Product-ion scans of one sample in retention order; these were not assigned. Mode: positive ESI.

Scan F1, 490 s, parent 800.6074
86.061 (1), 104.075 (20), 105.078 (1), 124.973 (1), 132.074 (9), 133.078 (1), 178.085 (2), 184.051 (27), 185.055 (3), 186.056 (1), 333.229 (1), 361.265 (1), 472.361 (1), 473.359 (1), 490.372 (1), 544.367 (1), 797.623 (2), 798.635 (1), 800.607 (100)

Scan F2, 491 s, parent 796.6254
86.061 (2), 104.075 (19), 124.970 (1), 132.074 (10), 146.955 (1), 178.084 (2), 184.051 (100), 185.055 (6), 333.234 (1), 361.265 (1), 544.362 (2), 735.531 (1), 794.602 (2), 796.627 (6)

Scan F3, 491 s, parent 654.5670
83.052 (2), 84.994 (14), 95.053 (2), 121.071 (2), 144.078 (2), 219.190 (2), 237.202 (4), 239.221 (3), 255.142 (3), 257.231 (3), 269.159 (3), 297.188 (3), 325.205 (2), 337.164 (2), 339.185 (4), 339.243 (11), 340.245 (3), 341.196 (5), 355.177 (4), 355.212 (6), 357.196 (2), 371.181 (2), 534.523 (3), 639.424 (2), 651.396 (2), 651.442 (2), 652.571 (2), 654.567 (100)

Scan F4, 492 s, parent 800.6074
86.061 (1), 104.075 (20), 105.079 (1), 124.972 (1), 132.074 (8), 133.076 (1), 178.085 (2), 184.051 (26), 185.054 (3), 333.229 (2), 334.236 (1), 361.262 (1), 472.360 (1), 544.364 (1), 797.621 (1), 798.639 (1), 800.608 (100)

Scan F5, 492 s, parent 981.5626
161.115 (1), 184.054 (1), 321.232 (1), 679.330 (8), 680.337 (2), 681.335 (1), 705.345 (3), 706.342 (1), 819.514 (1), 820.488 (1), 977.649 (1), 978.653 (1), 979.639 (1), 981.560 (100)

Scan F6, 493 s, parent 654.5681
81.032 (3), 84.993 (16), 99.013 (2), 109.069 (2), 111.051 (2), 135.092 (2), 144.075 (3), 149.107 (3), 161.108 (2), 219.191 (2), 237.205 (6), 239.220 (3), 257.235 (4), 283.190 (2), 321.231 (3), 323.188 (2), 337.164 (3), 339.186 (4), 339.243 (14), 340.246 (3), 341.197 (9), 355.178 (3), 355.217 (5), 371.175 (2), 398.315 (2), 651.486 (2), 652.560 (2), 654.569 (100)

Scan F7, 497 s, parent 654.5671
84.993 (9), 111.084 (2), 144.076 (3), 153.105 (2), 237.202 (4), 243.196 (2), 255.143 (2), 257.229 (2), 264.255 (2), 269.161 (2), 283.174 (2), 311.214 (2), 325.206 (2), 339.177 (7), 339.242 (11), 340.243 (4), 341.203 (6), 355.212 (7), 357.197 (2), 371.171 (1), 373.189 (2), 398.321 (2), 401.189 (2), 534.516 (2), 651.400 (2), 651.450 (2), 652.563 (2), 654.567 (100)

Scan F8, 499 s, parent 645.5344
93.036 (5), 121.072 (5), 126.003 (7), 256.250 (5), 262.239 (22), 264.252 (76), 265.257 (13), 280.248 (38), 281.256 (6), 325.201 (9), 327.217 (6), 339.179 (6), 341.196 (12), 357.195 (4), 388.196 (5), 500.479 (31), 501.484 (10), 502.494 (96), 503.496 (26), 504.500 (9), 518.489 (37), 519.496 (14), 520.507 (100), 521.509 (49), 522.521 (47), 523.529 (12), 642.419 (6), 643.430 (32)

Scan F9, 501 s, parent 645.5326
126.003 (4), 256.247 (6), 262.237 (22), 264.254 (73), 265.258 (13), 280.249 (34), 281.252 (8), 325.199 (6), 327.219 (6), 339.183 (9), 340.185 (5), 341.200 (14), 357.192 (4), 359.209 (4), 388.200 (6), 500.479 (36), 501.479 (8), 502.494 (100), 503.498 (34), 504.501 (8), 518.489 (29), 519.493 (16), 520.506 (96), 521.510 (38), 522.521 (48), 523.526 (11), 642.423 (12), 643.432 (26)

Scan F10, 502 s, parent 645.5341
119.058 (5), 245.208 (5), 256.247 (6), 262.237 (24), 263.245 (6), 264.253 (79), 265.256 (15), 280.249 (33), 281.254 (12), 325.202 (7), 339.184 (6), 341.197 (9), 343.211 (5), 357.193 (6), 388.193 (9), 500.480 (31), 501.481 (18), 502.495 (97), 503.497 (40), 504.499 (10), 518.492 (29), 519.496 (13), 520.506 (100), 521.510 (40), 522.520 (37), 523.520 (13), 642.420 (16), 643.430 (23)

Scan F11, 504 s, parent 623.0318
289.930 (5), 290.913 (4), 291.926 (4), 331.942 (7), 349.953 (4), 351.950 (10), 373.957 (4), 393.962 (21), 395.960 (4), 413.970 (12), 415.965 (12), 455.982 (16), 457.979 (5), 475.990 (19), 477.984 (34), 540.004 (87), 541.008 (9), 558.015 (31), 623.031 (100)

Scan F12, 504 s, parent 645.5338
81.034 (5), 121.072 (9), 135.094 (6), 256.249 (6), 262.238 (35), 264.254 (78), 265.258 (18), 280.249 (43), 281.252 (6), 325.202 (9), 339.181 (10), 341.198 (9), 359.207 (6), 388.191 (6), 500.480 (35), 501.483 (10), 502.496 (100), 503.501 (38), 504.505 (7), 518.489 (37), 519.499 (7), 520.506 (93), 521.510 (40), 522.520 (38), 523.524 (8), 627.528 (5), 642.421 (6), 643.435 (27)

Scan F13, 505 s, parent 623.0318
289.929 (8), 291.927 (4), 323.187 (4), 331.943 (11), 333.941 (4), 351.950 (10), 353.945 (6), 393.965 (20), 395.959 (5), 413.972 (12), 415.966 (13), 455.984 (15), 457.981 (6), 475.990 (20), 477.985 (39), 478.984 (5), 540.004 (95), 541.010 (11), 558.016 (27), 623.032 (100)

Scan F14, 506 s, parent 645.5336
121.072 (8), 256.245 (5), 262.237 (24), 263.239 (7), 264.254 (79), 265.257 (16), 280.248 (44), 281.254 (8), 325.202 (5), 339.184 (10), 341.197 (15), 343.217 (6), 359.215 (6), 388.197 (6), 500.478 (32), 501.482 (17), 502.495 (100), 503.499 (47), 504.511 (8), 518.490 (37), 519.492 (12), 520.506 (100), 521.507 (37), 522.520 (46), 523.523 (13), 642.421 (25), 642.933 (6), 643.433 (44)

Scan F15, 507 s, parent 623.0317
289.931 (4), 290.915 (4), 291.926 (4), 323.186 (6), 331.943 (10), 339.184 (4), 351.951 (7), 393.963 (16), 395.958 (4), 413.969 (8), 415.967 (10), 455.984 (16), 457.979 (4), 475.990 (19), 477.985 (30), 540.004 (79), 541.009 (10), 558.014 (27), 559.017 (4), 621.402 (4), 623.032 (100)

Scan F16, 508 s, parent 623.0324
269.923 (4), 289.931 (6), 291.925 (5), 311.932 (4), 323.186 (5), 325.203 (4), 331.942 (9), 333.938 (4), 351.951 (6), 373.955 (4), 393.963 (18), 395.959 (5), 413.971 (12), 415.966 (11), 455.982 (18), 457.977 (7), 475.989 (20), 477.984 (37), 478.981 (4), 540.004 (88), 541.007 (10), 558.014 (28), 559.015 (4), 620.409 (8), 620.910 (5), 621.405 (4), 623.032 (100)

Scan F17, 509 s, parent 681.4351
84.994 (1), 85.030 (1), 93.040 (1), 137.069 (1), 185.111 (1), 217.175 (1), 271.157 (1), 297.171 (1), 315.183 (1), 329.198 (1), 343.209 (1), 367.311 (1), 369.196 (21), 370.198 (4), 371.203 (1), 374.195 (1), 387.207 (2), 388.202 (1), 429.217 (12), 430.221 (3), 621.414 (6), 622.416 (1), 623.427 (1), 624.416 (1), 678.448 (1), 678.565 (1), 679.438 (1), 681.434 (100)

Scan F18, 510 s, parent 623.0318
125.963 (4), 289.929 (5), 323.186 (5), 331.943 (11), 333.939 (3), 351.952 (6), 353.943 (5), 373.956 (4), 393.964 (18), 413.970 (12), 415.965 (12), 455.983 (17), 457.978 (6), 475.990 (20), 477.986 (30), 478.986 (4), 540.004 (84), 541.005 (11), 558.015 (28), 559.020 (4), 623.031 (100)

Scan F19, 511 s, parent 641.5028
95.054 (10), 109.070 (10), 135.089 (8), 256.248 (12), 260.223 (33), 261.223 (9), 262.238 (19), 264.253 (36), 280.249 (22), 323.186 (8), 325.206 (9), 334.299 (23), 339.182 (11), 341.199 (23), 355.181 (9), 498.462 (74), 499.466 (30), 500.480 (54), 501.480 (10), 502.494 (55), 503.497 (11), 516.474 (100), 517.478 (42), 518.489 (37), 519.494 (15), 520.505 (52), 623.497 (8), 639.408 (29)

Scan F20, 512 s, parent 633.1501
95.053 (1), 184.051 (2), 223.043 (1), 224.052 (1), 225.025 (1), 262.242 (1), 263.241 (1), 268.976 (1), 285.996 (1), 293.159 (1), 299.048 (2), 301.045 (3), 302.047 (1), 325.203 (2), 339.180 (1), 355.056 (2), 356.062 (3), 357.058 (6), 358.059 (1), 359.061 (1), 486.463 (2), 487.466 (3), 504.471 (1), 505.476 (2), 629.437 (1), 630.456 (3), 631.464 (3), 633.150 (100)

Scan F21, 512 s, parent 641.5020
95.051 (8), 109.070 (8), 243.193 (8), 256.247 (12), 260.221 (33), 261.224 (12), 262.236 (32), 263.241 (10), 264.253 (36), 280.251 (23), 323.188 (9), 325.201 (15), 334.299 (18), 335.305 (8), 339.181 (16), 341.196 (23), 498.463 (77), 499.465 (35), 500.476 (55), 501.481 (18), 502.493 (57), 516.474 (100), 517.479 (39), 518.490 (46), 519.492 (10), 520.504 (65), 638.513 (7), 639.403 (19)

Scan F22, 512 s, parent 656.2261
84.993 (8), 95.055 (3), 159.093 (3), 184.870 (3), 248.186 (3), 257.232 (4), 280.252 (3), 311.206 (3), 323.190 (5), 325.163 (3), 325.206 (5), 339.180 (7), 339.243 (11), 341.199 (15), 342.200 (4), 355.178 (6), 355.215 (7), 356.182 (8), 356.220 (3), 357.197 (5), 371.174 (3), 373.190 (3), 514.482 (3), 516.515 (3), 593.415 (4), 653.430 (5), 654.437 (4), 654.569 (100)

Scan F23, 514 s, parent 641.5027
109.071 (9), 123.088 (16), 260.222 (42), 262.240 (26), 264.254 (53), 280.250 (42), 325.203 (19), 334.301 (24), 335.302 (8), 339.181 (37), 340.183 (8), 341.198 (25), 355.180 (9), 357.195 (13), 359.210 (11), 498.463 (64), 499.466 (32), 500.480 (61), 501.483 (17), 502.494 (73), 503.501 (13), 516.477 (100), 517.478 (40), 518.489 (58), 519.495 (19), 520.505 (69), 521.513 (16), 639.398 (30)

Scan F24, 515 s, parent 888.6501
99.084 (5), 104.075 (53), 184.052 (54), 185.056 (6), 207.979 (7), 305.973 (6), 482.356 (36), 483.374 (9), 502.490 (7), 503.494 (5), 510.394 (28), 511.399 (9), 518.490 (7), 520.506 (12), 521.512 (7), 544.309 (5), 683.602 (7), 701.608 (36), 702.611 (11), 719.615 (5), 763.507 (10), 822.580 (5), 868.604 (7), 870.636 (12), 885.706 (5), 886.648 (7), 886.731 (5), 888.651 (100)

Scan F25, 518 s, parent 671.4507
95.053 (1), 262.238 (5), 264.251 (2), 265.256 (1), 308.284 (2), 315.183 (2), 337.169 (2), 341.200 (1), 355.178 (24), 356.184 (6), 357.188 (2), 373.190 (3), 415.203 (7), 416.205 (3), 528.511 (7), 529.517 (4), 530.529 (3), 531.530 (1), 546.523 (9), 547.523 (1), 548.540 (5), 549.539 (2), 611.426 (15), 612.432 (6), 668.516 (1), 668.585 (2), 669.427 (2), 671.451 (100)

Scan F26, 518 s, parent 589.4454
119.056 (16), 147.090 (13), 169.076 (17), 171.092 (19), 173.075 (20), 185.077 (17), 185.111 (28), 187.090 (40), 191.085 (23), 195.096 (29), 197.076 (39), 203.125 (18), 213.109 (80), 231.120 (32), 253.143 (20), 261.150 (15), 269.175 (14), 271.159 (14), 279.159 (35), 280.168 (16), 297.172 (60), 298.177 (18), 315.183 (100), 316.190 (24), 333.196 (21), 489.294 (25), 587.228 (25), 587.548 (95)

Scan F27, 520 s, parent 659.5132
81.034 (3), 126.002 (4), 245.210 (7), 262.238 (74), 263.241 (13), 278.233 (3), 292.248 (5), 296.245 (15), 297.249 (4), 325.203 (4), 339.182 (4), 341.200 (6), 350.296 (7), 351.299 (4), 355.218 (4), 357.192 (4), 486.463 (9), 487.469 (5), 498.464 (6), 516.475 (86), 517.477 (32), 518.480 (4), 534.485 (100), 535.488 (42), 536.489 (5), 641.498 (3), 656.437 (3), 657.416 (11)

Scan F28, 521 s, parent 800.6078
86.062 (1), 104.075 (20), 105.078 (1), 132.074 (8), 133.078 (1), 178.086 (1), 184.051 (21), 185.055 (2), 472.360 (1), 544.357 (1), 797.627 (1), 798.537 (1), 798.639 (1), 800.607 (100)

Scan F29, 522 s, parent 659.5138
119.057 (3), 126.001 (3), 138.004 (4), 245.208 (4), 262.238 (69), 263.242 (13), 264.244 (3), 274.239 (4), 292.251 (5), 296.245 (17), 297.250 (3), 339.181 (3), 341.200 (3), 350.297 (8), 357.189 (3), 369.195 (8), 429.222 (3), 486.463 (7), 498.467 (6), 516.475 (79), 517.479 (28), 518.479 (5), 534.486 (100), 535.489 (40), 536.493 (6), 597.410 (3), 641.503 (4), 657.435 (35)

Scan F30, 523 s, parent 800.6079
86.061 (1), 104.075 (16), 105.079 (1), 132.074 (7), 178.084 (1), 184.052 (20), 185.055 (2), 472.359 (1), 544.357 (1), 797.626 (1), 798.545 (1), 798.641 (1), 800.607 (100)

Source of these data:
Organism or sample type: Sarcophyton glaucum
Mass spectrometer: maXis
Run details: genotype: clade F; extract: dichloromethane-methanol (1:1); latitude and longitude as deposited: 7.26 N, 134.52 E; method: C18 reverse phase, ESI positive, maXis; material: soft coral tissue, dried
Title: Sarcophyton coral samples from Palau
Repository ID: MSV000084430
